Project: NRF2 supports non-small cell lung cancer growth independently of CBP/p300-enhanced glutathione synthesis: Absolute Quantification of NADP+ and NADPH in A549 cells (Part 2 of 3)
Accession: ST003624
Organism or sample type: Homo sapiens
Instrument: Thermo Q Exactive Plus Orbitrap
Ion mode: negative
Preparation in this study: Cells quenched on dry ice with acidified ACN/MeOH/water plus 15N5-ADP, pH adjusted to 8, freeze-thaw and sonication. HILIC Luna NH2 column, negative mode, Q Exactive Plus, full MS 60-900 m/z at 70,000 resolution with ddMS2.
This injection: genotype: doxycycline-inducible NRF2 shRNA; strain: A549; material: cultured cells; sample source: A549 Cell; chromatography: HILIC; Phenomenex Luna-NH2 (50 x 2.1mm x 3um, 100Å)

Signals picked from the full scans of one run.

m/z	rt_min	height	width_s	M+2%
311.902	3.06	6.2e4	26	-
115.040	3.06	2.0e5	111	-
115.004	3.07	1.3e6	3	-
94.981	3.07	1.1e6	1	-
73.030	3.07	6.4e5	47	-
218.067	3.07	5.2e5	3	-
141.013	3.07	2.6e5	4	-
354.012	3.07	8.5e4	3	-
130.051	3.07	1.4e6	3	-
114.020	3.07	2.6e5	3	-
156.031	3.07	1.3e5	3	-
278.026	3.07	1.0e5	3	-
196.023	3.07	1.0e5	3	-
201.077	3.07	8.5e4	6	-
132.031	3.07	7.2e4	2	-
425.984	3.07	6.6e4	3	-
117.020	3.08	1.6e6	3	-
88.041	3.08	5.4e5	3	-
272.009	3.08	2.4e5	3	-
175.038	3.08	2.0e5	3	-
256.044	3.08	2.0e5	3	-
147.030	3.08	1.0e6	3	-
82.954	3.08	9.2e5	9	-
134.018	3.08	8.7e5	2	-
76.970	3.08	3.5e5	4	-
351.518	3.08	1.6e5	3	-
189.077	3.08	7.5e4	6	-
71.014	3.09	7.3e5	3	-
628.057	3.09	7.1e5	3	4
96.960	3.09	5.5e5	2	-
300.049	3.09	4.8e5	2	-
155.002	3.09	3.5e5	13	-
302.534	3.09	1.6e5	3	-
67.345	3.09	1.2e5	2	-
187.061	3.09	1.1e5	6	-
704.043	3.09	8.6e4	2	-
191.057	3.09	8.3e4	7	-
710.060	3.09	8.2e4	3	-
204.051	3.09	7.3e4	2	-
650.038	3.09	7.1e4	2	-
